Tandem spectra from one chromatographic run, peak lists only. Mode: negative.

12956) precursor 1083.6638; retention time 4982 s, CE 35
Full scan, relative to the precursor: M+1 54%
504.1361 999
615.3664 525
748.7529 201
750.6736 560
822.6797 221
840.8260 500
873.6119 503
884.6421 712
907.2808 921
919.4674 513
946.7223 164
1050.9929 141

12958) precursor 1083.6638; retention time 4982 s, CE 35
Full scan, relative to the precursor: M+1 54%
504.0822 987
555.7544 109
564.4119 731
565.4366 163
718.4142 162
808.7971 353
920.2411 310
921.3856 559
923.8931 999
965.0322 523
1027.9917 117
1066.5044 82

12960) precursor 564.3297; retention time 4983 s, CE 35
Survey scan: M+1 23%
504.3335 999

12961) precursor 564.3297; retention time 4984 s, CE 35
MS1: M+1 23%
504.3470 234
505.3360 999

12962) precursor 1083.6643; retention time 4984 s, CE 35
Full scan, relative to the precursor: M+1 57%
329.2150 270
383.1950 86
564.1164 197
810.5103 145
821.1635 162
841.2736 271
887.6094 428
889.5717 215
906.6632 971
1021.8230 999
1039.4208 326
1068.3110 585

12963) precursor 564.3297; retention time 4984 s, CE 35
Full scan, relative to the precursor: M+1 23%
504.3870 82
505.4739 303
506.3770 999

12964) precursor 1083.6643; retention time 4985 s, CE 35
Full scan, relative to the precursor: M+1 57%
538.2178 405
563.6514 131
565.4081 999
567.4432 362
624.8778 545
787.9106 185
826.2507 441
936.4401 135
938.8818 146
946.5548 313
964.2441 516
988.0861 260
989.3552 233
990.6008 515
1066.4658 465

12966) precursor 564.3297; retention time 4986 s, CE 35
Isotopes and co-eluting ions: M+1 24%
504.2960 999

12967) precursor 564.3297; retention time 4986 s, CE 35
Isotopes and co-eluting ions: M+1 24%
504.5156 397
505.3666 999

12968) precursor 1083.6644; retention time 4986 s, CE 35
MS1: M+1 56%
564.2178 532
750.0277 159
822.9349 999
962.9465 664
978.2065 807
1024.3561 936
1040.3591 160

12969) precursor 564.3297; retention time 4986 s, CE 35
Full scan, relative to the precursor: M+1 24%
504.3453 95
505.4489 182
506.3210 999

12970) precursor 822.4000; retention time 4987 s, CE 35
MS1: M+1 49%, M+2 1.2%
254.1377 51
272.1061 224
288.0320 92
306.0597 999
353.2854 34
452.3745 52
459.1331 43
526.0430 47
531.6395 38
533.6216 52
549.3810 41
561.8356 134
563.5728 46
567.3724 97
572.9166 52
663.4977 35
667.3817 39
669.3732 48
708.8297 50
726.6452 35
744.4111 49
758.6760 41
761.1500 36
778.3542 75
785.3190 35
786.6033 94
803.7911 162
804.5456 145

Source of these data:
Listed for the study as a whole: Petroselinum crispum, blank sample
MS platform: LTQ-FT (Thermo Fisher Scientific)
This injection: treatment: cultivation shelf grown; organism: Petroselinum crispum; cultivar: Paramount
Project: LC-MS analysis of parsley
